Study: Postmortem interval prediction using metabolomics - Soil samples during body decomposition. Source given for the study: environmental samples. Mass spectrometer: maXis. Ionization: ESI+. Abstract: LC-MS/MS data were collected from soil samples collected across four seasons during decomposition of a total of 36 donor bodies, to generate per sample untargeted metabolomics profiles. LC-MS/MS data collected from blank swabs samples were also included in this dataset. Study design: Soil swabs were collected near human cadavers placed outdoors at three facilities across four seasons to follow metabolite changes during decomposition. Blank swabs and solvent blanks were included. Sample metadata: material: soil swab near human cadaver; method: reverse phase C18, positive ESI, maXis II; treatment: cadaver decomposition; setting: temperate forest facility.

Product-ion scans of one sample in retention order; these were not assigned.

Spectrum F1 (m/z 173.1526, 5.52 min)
155.105 (47), 117.091 (84), 103.080 (77), 89.062 (100)

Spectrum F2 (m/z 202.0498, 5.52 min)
202.048 (100), 156.062 (11), 140.845 (2), 114.107 (10)

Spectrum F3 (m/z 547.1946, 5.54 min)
545.351 (7), 545.311 (9), 545.275 (3), 545.173 (5), 338.097 (11), 337.103 (100), 234.076 (3), 233.080 (8)

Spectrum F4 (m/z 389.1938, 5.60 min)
389.193 (100), 387.202 (6), 371.217 (3), 284.229 (3), 241.158 (3), 234.086 (8), 233.078 (52), 233.010 (3), 173.099 (3), 151.045 (2), 149.030 (2), 129.074 (3), 123.043 (2), 119.070 (3)

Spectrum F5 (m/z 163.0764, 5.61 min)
163.077 (100), 105.035 (78)

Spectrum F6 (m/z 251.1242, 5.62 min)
251.126 (100), 233.082 (4), 217.187 (3), 179.993 (5), 179.147 (4), 166.115 (4), 153.076 (3), 149.136 (3), 135.113 (6), 133.108 (5), 128.106 (6)

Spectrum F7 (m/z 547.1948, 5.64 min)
545.354 (26), 545.291 (8), 545.181 (31), 447.105 (5), 415.283 (5), 338.107 (21), 337.103 (100), 333.124 (9), 333.090 (5), 317.219 (5), 315.166 (7), 249.067 (9), 233.079 (17), 192.111 (4)

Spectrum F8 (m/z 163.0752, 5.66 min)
163.072 (100), 107.076 (8), 105.036 (50)

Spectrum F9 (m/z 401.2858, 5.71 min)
401.286 (100), 399.300 (6), 399.270 (2), 399.072 (2), 381.185 (2), 345.136 (6), 299.149 (1), 271.070 (2), 243.084 (2), 241.136 (2), 220.128 (2), 197.033 (1), 187.154 (2), 105.038 (2)

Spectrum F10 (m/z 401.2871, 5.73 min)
401.288 (100), 399.299 (3), 399.083 (2), 383.248 (2), 327.130 (2), 319.269 (2), 253.084 (2), 228.130 (2), 223.086 (2), 212.237 (2), 187.029 (3), 161.098 (2), 160.983 (2), 159.120 (2)

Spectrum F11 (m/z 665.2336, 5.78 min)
663.443 (8), 663.394 (9), 352.130 (19), 352.092 (5), 352.049 (4), 351.217 (5), 351.121 (100), 345.197 (5), 345.166 (7), 338.100 (14), 337.106 (72), 327.119 (5), 302.237 (4), 228.140 (4)

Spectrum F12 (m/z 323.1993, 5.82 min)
321.200 (7), 320.826 (7), 306.189 (9), 305.185 (9), 268.142 (10), 267.140 (100), 250.216 (7), 249.131 (12), 211.073 (58), 193.048 (12), 181.057 (9), 163.074 (10), 155.003 (18), 137.000 (73)

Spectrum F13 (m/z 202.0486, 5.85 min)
202.047 (100), 179.005 (16), 105.037 (16)

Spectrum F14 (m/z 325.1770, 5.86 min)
325.180 (44), 323.241 (23), 323.210 (24), 269.111 (59), 267.105 (11), 253.075 (14), 213.053 (100), 211.071 (13), 163.074 (12), 156.992 (42), 156.972 (17), 143.093 (12), 138.976 (33), 91.055 (13)

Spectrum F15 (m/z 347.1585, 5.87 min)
347.160 (100), 327.198 (3), 311.192 (4), 307.098 (5), 292.093 (4), 291.100 (19), 289.184 (3), 279.186 (4), 235.107 (3), 235.040 (11), 183.121 (4), 181.081 (3), 163.077 (5), 162.025 (4)

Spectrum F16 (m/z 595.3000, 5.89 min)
593.333 (35), 593.285 (60), 577.299 (58), 575.273 (32), 561.300 (30), 560.285 (46), 559.290 (100), 559.207 (31), 365.138 (43), 337.088 (29), 279.131 (41), 237.086 (30), 227.071 (39), 187.113 (43)

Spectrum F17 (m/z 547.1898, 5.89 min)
545.349 (16), 431.290 (3), 339.114 (3), 338.103 (15), 337.202 (5), 337.104 (100), 296.154 (4), 261.106 (5), 233.075 (22)

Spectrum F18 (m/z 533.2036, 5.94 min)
531.367 (23), 521.139 (6), 504.143 (18), 503.132 (58), 399.117 (5), 363.125 (11), 362.128 (100), 215.024 (4), 197.018 (4), 164.081 (8), 163.076 (46), 160.992 (11), 106.036 (4), 105.034 (35)

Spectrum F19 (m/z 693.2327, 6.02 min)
691.450 (5), 691.375 (5), 381.112 (5), 379.119 (34), 379.055 (6), 367.216 (7), 367.138 (5), 365.132 (6), 338.113 (21), 337.106 (100), 337.027 (6), 337.001 (5), 201.106 (5), 163.079 (11)

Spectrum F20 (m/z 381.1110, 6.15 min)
381.116 (100), 364.236 (26), 361.297 (26), 359.219 (31), 341.217 (40), 340.054 (31), 325.262 (19), 281.194 (24), 274.231 (21), 265.184 (31), 211.145 (24), 171.015 (21), 155.038 (31), 143.111 (28)

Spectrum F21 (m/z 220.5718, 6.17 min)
219.043 (9), 215.024 (25), 197.011 (21), 164.079 (11), 163.076 (100), 160.987 (10), 136.089 (12), 105.038 (34), 105.014 (10), 99.088 (7), 81.035 (13)

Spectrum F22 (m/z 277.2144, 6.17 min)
259.176 (43), 243.231 (47), 233.240 (45), 197.010 (46), 187.154 (48), 185.110 (59), 177.125 (50), 165.118 (47), 163.074 (41), 161.125 (48), 151.110 (100), 146.962 (39), 95.042 (54), 93.070 (47)

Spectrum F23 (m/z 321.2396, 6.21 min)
321.237 (100), 319.046 (3), 305.273 (3), 305.255 (4), 301.203 (3), 299.259 (4), 297.117 (6), 281.239 (4), 263.232 (7), 178.997 (5), 135.112 (3), 125.090 (3), 95.091 (3), 93.075 (4)

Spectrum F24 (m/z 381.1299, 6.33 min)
379.152 (33), 364.286 (10), 360.045 (10), 341.207 (11), 337.135 (9), 279.213 (10), 279.190 (8), 262.109 (23), 261.110 (100), 255.117 (13), 233.048 (10), 185.021 (9), 101.067 (8), 98.985 (20)

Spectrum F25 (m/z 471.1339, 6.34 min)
471.135 (100), 469.316 (34), 469.157 (20), 451.364 (18), 336.298 (22), 325.148 (26), 295.127 (16), 261.114 (99), 252.242 (19), 209.113 (18), 189.112 (20), 149.047 (16), 123.123 (19), 121.064 (29)

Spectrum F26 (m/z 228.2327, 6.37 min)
228.233 (100), 212.093 (8), 211.122 (4), 210.164 (6), 209.164 (12), 191.151 (7), 161.063 (7), 125.137 (7)

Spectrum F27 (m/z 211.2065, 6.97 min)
211.208 (50), 193.200 (21), 149.062 (100), 137.135 (21), 123.112 (10), 111.120 (21), 109.101 (26), 106.038 (14), 105.034 (22), 97.105 (17), 95.087 (57), 85.105 (23), 83.083 (14), 81.073 (10)

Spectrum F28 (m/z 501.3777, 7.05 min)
501.376 (100), 499.371 (14), 499.321 (3), 499.239 (2), 498.360 (2), 498.297 (2), 367.222 (1), 365.123 (2), 353.189 (2), 292.197 (2), 261.106 (1), 261.065 (2), 185.117 (1), 175.107 (1)

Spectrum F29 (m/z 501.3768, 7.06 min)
501.377 (100), 499.366 (15), 498.366 (2), 498.333 (1), 498.297 (1), 482.387 (1), 481.373 (1), 417.949 (1), 340.125 (1), 310.172 (1), 305.155 (1), 262.112 (2), 261.108 (2), 233.070 (1)

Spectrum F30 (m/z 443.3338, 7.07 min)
443.331 (100), 441.329 (3), 424.366 (3), 389.156 (3), 333.105 (5), 315.241 (3), 233.134 (3), 233.081 (4), 225.060 (3), 215.177 (3), 215.137 (3), 207.122 (3), 175.037 (3), 91.051 (3)
